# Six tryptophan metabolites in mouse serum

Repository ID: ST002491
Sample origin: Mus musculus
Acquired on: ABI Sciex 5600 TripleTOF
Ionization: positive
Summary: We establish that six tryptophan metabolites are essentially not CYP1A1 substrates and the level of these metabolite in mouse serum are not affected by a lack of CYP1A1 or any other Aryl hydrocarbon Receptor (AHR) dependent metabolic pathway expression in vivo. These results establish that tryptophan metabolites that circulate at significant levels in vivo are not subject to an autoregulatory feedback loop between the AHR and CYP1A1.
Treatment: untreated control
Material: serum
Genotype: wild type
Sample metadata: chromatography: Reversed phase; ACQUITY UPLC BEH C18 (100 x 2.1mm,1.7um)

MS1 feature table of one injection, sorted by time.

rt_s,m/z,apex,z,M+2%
423,700.4913,2.8e2,-,-
423,670.4457,2.7e2,-,-
423,305.1558,2.7e2,-,-
423,213.0752,2.6e2,-,-
423,81.9370,2.5e2,-,-
423,165.0905,2.4e2,-,-
423,315.1433,2.3e2,-,-
423,423.2955,2.2e2,-,-
423,131.9674,2.2e2,-,-
423,612.4022,2.0e2,-,-
423,586.4165,2.0e2,-,-
423,785.5208,2.0e2,-,-
423,140.9936,1.9e2,-,-
423,437.2730,1.8e2,-,-
423,56.9644,1.8e2,-,-
423,83.9404,1.3e2,-,-
423,84.9936,1.1e2,-,-
425,495.3158,2.4e2,-,-
428,436.1607,1.4e3,1,-
428,344.1750,1.7e2,-,-
428,269.1008,1.5e2,-,-
428,504.3190,1.3e2,-,-
428,581.3889,1.2e2,-,-
428,253.1046,1.1e2,-,-
430,131.0488,1.5e3,-,-
430,243.1202,1.2e3,-,-
430,542.3927,7.0e2,1,-
430,332.2122,5.5e2,-,-
430,72.9368,4.5e2,-,-
430,374.2223,4.5e2,-,-
430,594.3451,4.3e2,-,-
430,656.4259,4.1e2,-,-
430,369.1970,3.1e2,-,-
430,397.1896,3.1e2,-,-
430,324.2369,3.0e2,-,-
430,297.1306,2.9e2,-,-
430,556.3683,2.7e2,-,-
430,145.9537,2.7e2,-,-
430,649.8790,2.6e2,-,-
430,200.0971,2.3e2,-,-
430,633.3827,2.3e2,-,-
430,754.4422,2.1e2,-,-
430,308.0839,2.0e2,-,-
430,108.0808,2.0e2,-,-
430,123.9643,1.9e2,-,-
430,534.3309,1.8e2,-,-
430,382.2443,1.8e2,-,-
430,498.3260,1.7e2,-,-
430,185.9234,1.6e2,-,-
430,184.0587,1.5e2,-,-
430,365.2535,1.5e2,-,-
430,257.1009,1.4e2,-,-
430,490.3067,1.3e2,-,-
430,77.9984,1.1e2,-,-
430,85.9407,1.1e2,-,-
433,431.2618,1.1e3,-,-
433,669.4414,6.1e2,-,-
433,442.3374,4.9e2,-,-
433,743.5158,4.9e2,1,-
433,538.8129,4.8e2,-,-
433,476.2902,4.5e2,-,-
433,663.4263,4.2e2,-,-
433,293.8559,3.8e2,-,-
433,272.1553,3.8e2,-,-
433,385.2207,3.7e2,-,-
433,354.2496,3.5e2,-,-
433,589.3576,3.2e2,-,-
433,216.1289,3.0e2,-,-
433,241.8838,2.6e2,-,-
433,137.9628,2.6e2,-,-
433,379.2340,2.0e2,-,-
433,195.9123,1.8e2,-,-
433,614.4152,1.8e2,-,-
433,102.0909,1.8e2,-,-
433,109.9428,1.8e2,-,-
433,90.5067,1.7e2,-,-
433,251.1256,1.7e2,-,-
433,205.0843,1.6e2,-,-
433,108.9618,1.1e2,-,-
435,809.4680,2.2e2,-,-
437,133.0837,1.1e3,-,-
437,122.0960,3.2e2,-,-
442,650.3820,3.1e2,-,-
442,391.2316,2.9e2,-,-
442,403.2266,2.3e2,-,-
442,371.1019,2.2e2,-,-
444,288.0543,1.5e3,-,-
444,321.1307,1.5e3,-,-
444,252.1084,1.1e3,-,-
444,255.0590,8.3e2,-,-
444,140.0680,6.9e2,-,-
444,295.1519,2.3e2,-,-
447,243.0313,1.6e3,-,-
447,281.0553,1.0e3,-,-
447,139.0062,8.2e2,-,-
447,164.0558,6.4e2,-,-
447,282.0620,5.6e2,-,-
447,198.0337,4.2e2,-,-
447,705.4172,3.7e2,2,-
447,301.0731,3.7e2,-,-
447,448.2948,3.6e2,-,-
447,548.3483,3.0e2,-,-
447,920.5424,2.9e2,2,-
447,936.0439,2.8e2,-,-
447,225.1097,2.1e2,-,-
447,237.1485,1.9e2,-,-
447,976.5768,1.8e2,-,-
449,287.0581,8.7e2,-,-
449,816.9859,5.8e2,-,-
449,236.9394,4.9e2,-,-
449,621.4172,4.8e2,-,-
449,316.1803,4.0e2,-,-
449,760.9461,4.0e2,2,-
449,500.3801,3.7e2,-,-
449,816.4749,3.5e2,-,-
449,384.2968,3.3e2,-,-
449,310.2284,3.2e2,-,-
452,195.0991,1.3e3,-,-
452,311.1466,8.9e2,-,-
452,189.0886,3.9e2,-,-
452,271.0863,3.6e2,-,-
452,109.1009,3.3e2,-,-
452,289.0591,2.7e2,-,-
454,271.1517,1.6e3,-,-
454,327.1778,5.5e2,-,-
454,872.0218,3.9e2,2,-
454,167.1063,3.9e2,-,-
454,592.3749,2.0e2,-,-
456,402.2225,8.6e2,1,-
456,237.1118,8.0e2,-,-
456,277.1032,6.6e2,-,-
456,600.4348,6.4e2,-,-
456,197.1161,5.0e2,-,-
456,658.4794,4.8e2,-,-
456,498.3614,4.5e2,-,-
456,558.4223,4.4e2,-,-
456,313.9054,3.2e2,-,-
456,817.4817,2.6e2,-,-
456,354.2455,2.3e2,-,-
456,261.1309,2.1e2,-,-
456,357.1526,1.7e2,-,-
456,108.0807,1.6e2,-,-
456,137.9639,1.3e2,-,-
459,233.1384,1.5e3,-,-
459,269.1367,1.2e3,-,-
459,327.0766,1.1e3,-,-
459,101.0595,2.3e2,-,-
459,683.4570,1.8e2,-,-
459,586.4172,1.7e2,-,-
461,315.1416,2.4e2,-,-
463,128.9684,1.5e2,-,-
466,484.3509,5.8e2,-,-
466,139.1112,4.3e2,-,-
466,517.2999,3.2e2,-,-
466,575.3403,3.2e2,-,-
466,663.3911,3.0e2,-,-
466,418.2498,1.6e2,-,-
466,556.3674,1.4e2,-,-
466,324.2383,1.3e2,-,-
468,429.2467,4.4e2,-,-
468,633.3827,4.3e2,-,-
468,249.1825,4.0e2,-,-
468,239.1280,3.3e2,-,-
468,727.4797,3.2e2,-,-
468,509.3324,2.8e2,-,-
468,305.1579,2.4e2,-,-
468,614.4099,2.4e2,-,-
468,327.1427,2.1e2,-,-
468,194.1186,2.0e2,-,-
468,116.0707,2.0e2,-,-
468,158.1539,2.0e2,-,-
468,215.0913,1.6e2,-,-
468,171.9931,1.5e2,-,-
468,77.9988,1.3e2,-,-
471,195.0993,8.8e2,-,-
471,323.0596,7.4e2,-,-
471,109.1006,2.8e2,-,-
473,367.0218,9.7e2,-,-
473,991.2235,8.2e2,-,-
473,418.0021,7.7e2,-,-
473,361.0054,6.4e2,-,-
473,223.1308,2.4e2,-,-
473,490.3069,1.8e2,-,-
473,811.8164,1.6e2,-,-
475,416.9959,1.4e3,-,-
475,376.9769,4.7e2,-,-
475,345.0385,3.8e2,-,-
478,329.1936,1.3e3,1,-
478,163.0753,1.0e3,-,-
478,569.3884,9.0e2,-,-
478,542.3926,6.7e2,-,-
478,426.3106,5.8e2,-,-
478,686.4769,4.9e2,-,-
478,311.1453,4.9e2,-,-
478,386.0538,4.7e2,1,-
478,410.2811,4.2e2,-,-
478,539.3410,4.1e2,-,-
478,479.2816,3.8e2,-,-
478,437.2753,3.7e2,-,-
478,241.8846,3.6e2,-,-
478,584.4054,3.5e2,-,-
478,289.2012,3.2e2,-,-
478,737.4362,2.7e2,-,-
478,954.5599,2.7e2,-,-
478,190.9331,2.7e2,-,-
478,503.2818,2.1e2,-,-
478,207.0998,2.1e2,-,-
478,487.2882,2.1e2,-,-
478,253.1421,1.6e2,-,-
480,553.3585,5.9e2,-,-
480,821.8749,4.7e2,-,-
480,369.1943,3.7e2,-,-
480,598.3878,3.4e2,-,-
480,81.9371,3.3e2,-,-
480,308.2056,2.9e2,-,-
480,498.3254,2.5e2,-,-
480,56.0116,2.2e2,-,-
480,885.5217,2.0e2,-,-
480,977.8498,2.0e2,-,-
480,61.0073,1.8e2,-,-
480,115.0748,1.7e2,-,-
482,475.2878,9.4e2,-,-
482,100.9560,1.3e2,-,-
485,161.0956,7.5e2,-,-
485,329.1579,6.4e2,-,-
485,612.3988,4.3e2,-,-
487,186.2215,1.3e3,-,-
487,258.1400,2.7e2,-,-
487,102.0911,1.2e2,-,-
490,223.0945,9.3e2,-,-
490,432.2674,5.7e2,-,-
490,217.1048,4.6e2,-,-
490,714.4768,4.2e2,-,-
490,182.9618,4.1e2,-,-
490,460.2603,3.3e2,-,-
490,347.2435,3.1e2,-,-
490,509.3311,2.7e2,-,-
490,137.9639,2.5e2,-,-
490,184.9857,2.3e2,-,-
490,440.3211,2.1e2,-,-
490,275.8896,2.0e2,-,-
490,77.9978,1.8e2,-,-
490,99.9686,1.8e2,-,-
494,236.1673,8.8e2,-,-
494,195.0998,4.9e2,-,-
494,269.0995,4.0e2,-,-
494,227.1268,2.3e2,-,-
494,194.1165,1.6e2,-,-
497,233.0791,4.7e2,-,-
497,581.3870,2.2e2,-,-
497,138.9742,1.2e2,-,-
497,56.9644,9.3e1,-,-
499,401.2151,7.2e2,-,-
499,313.9057,1.6e2,-,-
499,181.1224,1.4e2,-,-
499,145.9523,1.3e2,-,-
499,379.2345,1.1e2,-,-
499,125.0959,1.0e2,-,-
501,202.2163,1.3e3,-,-
501,351.2380,6.3e2,-,-
501,699.4924,6.1e2,-,-
501,302.1671,5.5e2,-,-
501,390.2558,4.7e2,-,-
501,279.0917,3.8e2,-,-
501,567.3751,3.8e2,-,-
501,771.5069,3.7e2,-,-
501,412.2910,3.5e2,-,-
501,619.3698,2.9e2,-,-
501,448.2948,2.6e2,-,-
501,677.4072,2.4e2,-,-
501,195.9124,2.3e2,-,-
501,405.2489,2.2e2,-,-
501,158.1540,2.0e2,-,-
501,415.1939,1.6e2,-,-
504,531.3124,1.8e2,-,-
504,214.1137,1.3e2,-,-
506,373.1847,3.1e2,-,-
511,567.3350,2.3e2,-,-
511,741.5023,2.0e2,-,-
511,644.4586,1.7e2,-,-
511,490.3073,1.6e2,-,-
511,131.9670,1.4e2,-,-
513,157.1216,1.4e3,-,-
513,197.1164,8.1e2,-,-
513,528.3751,5.8e2,-,-
513,628.4304,5.3e2,-,-
513,468.3240,4.5e2,-,-
513,185.1158,4.4e2,-,-
513,449.2731,4.2e2,-,-
513,286.1368,3.7e2,-,-
513,558.4209,3.6e2,-,-
513,597.3840,3.6e2,-,-
513,649.4118,3.6e2,-,-
513,586.4170,3.4e2,-,-
513,239.0896,3.3e2,-,-
513,821.3727,3.3e2,-,-
513,300.1526,3.1e2,-,-
513,327.1406,3.0e2,-,-
513,241.1415,3.0e2,-,-
513,663.4309,2.9e2,-,-
513,455.3085,2.8e2,-,-
513,216.1291,2.8e2,-,-
513,366.2477,2.4e2,-,-
513,237.1472,2.4e2,-,-
513,130.1589,2.4e2,-,-
513,772.5174,2.3e2,-,-
513,299.1839,2.2e2,-,-
513,384.2967,2.1e2,-,-
513,424.2918,2.0e2,-,-
513,354.2479,2.0e2,-,-
513,215.0903,1.9e2,-,-
513,128.9695,1.8e2,-,-
513,53.8442,1.8e2,-,-
513,294.1935,1.6e2,-,-
513,100.9563,1.4e2,-,-
516,122.9636,1.1e3,1,-
516,670.4462,5.5e2,-,-
516,605.3869,5.2e2,1,-
516,415.2300,5.0e2,-,-
516,658.4808,4.5e2,-,-
516,526.3650,4.4e2,-,-
516,193.1211,3.4e2,-,-
516,642.4474,3.3e2,-,-
516,495.3157,3.1e2,-,-
516,60.0443,3.1e2,-,-
516,476.2907,3.1e2,-,-
516,244.1231,3.0e2,-,-
516,482.3329,2.7e2,-,-
516,289.2003,2.6e2,-,-
516,744.5157,2.1e2,-,-
516,397.1891,1.9e2,-,-
516,344.1777,1.6e2,-,-
516,311.1496,1.4e2,-,-
516,183.0624,1.3e2,-,-
516,153.0519,1.3e2,-,-
518,473.2711,2.0e2,-,-
520,300.0672,8.8e2,-,-
520,285.1035,5.2e2,-,-
523,301.0741,9.3e2,-,-
523,121.1007,8.2e2,-,-
523,247.0918,6.3e2,-,-
523,291.1186,5.3e2,-,-
523,167.1061,4.6e2,-,-
523,153.0224,4.6e2,-,-
523,683.4555,3.5e2,-,-
523,171.1011,3.4e2,-,-
523,211.1319,2.1e2,-,-
523,77.9986,1.1e2,-,-
525,387.2354,1.0e3,-,-
525,447.2928,9.8e2,-,-
525,570.3885,6.0e2,-,-
525,506.3377,4.3e2,-,-
525,345.1883,3.4e2,-,-
525,154.9668,2.3e2,-,-
525,279.1594,2.3e2,-,-
525,315.1412,2.1e2,-,-
525,257.1004,2.0e2,-,-
525,116.0708,1.6e2,-,-
525,69.9934,1.3e2,-,-
525,110.9603,1.3e2,-,-
530,261.1322,1.5e2,-,-
532,347.2448,2.8e2,-,-
532,716.5257,2.3e2,-,-
532,358.1979,2.1e2,-,-
532,231.1581,2.0e2,-,-
532,498.3613,1.9e2,-,-
532,299.1109,1.7e2,-,-
532,158.1537,1.7e2,-,-
535,279.1806,4.9e2,-,-
535,727.4832,4.7e2,-,-
535,396.2620,4.7e2,-,-
535,393.2963,4.6e2,-,-
535,553.3584,4.6e2,-,-
535,125.9865,3.6e2,-,-
535,316.1820,3.6e2,-,-
535,253.1410,3.5e2,-,-
535,388.2406,3.5e2,-,-
535,156.9659,3.3e2,-,-
535,133.9277,3.1e2,-,-
535,311.1473,3.0e2,-,-
535,191.1044,2.9e2,-,-
535,142.9647,2.8e2,-,-
535,184.0586,2.7e2,-,-
535,184.9850,2.6e2,-,-
535,534.3338,2.4e2,-,-
535,137.9643,2.4e2,-,-
535,313.9056,2.4e2,-,-
535,498.3296,2.2e2,-,-
535,108.0808,2.1e2,-,-
535,223.1314,2.1e2,-,-
535,205.0850,2.1e2,-,-
535,138.9729,2.0e2,-,-
535,503.2845,1.9e2,-,-
535,207.0996,1.8e2,-,-
535,308.2083,1.8e2,-,-
535,253.1802,1.4e2,-,-
535,324.2386,1.4e2,-,-
535,56.9647,1.3e2,-,-
537,473.2732,6.8e2,-,-
537,633.3840,6.5e2,-,-
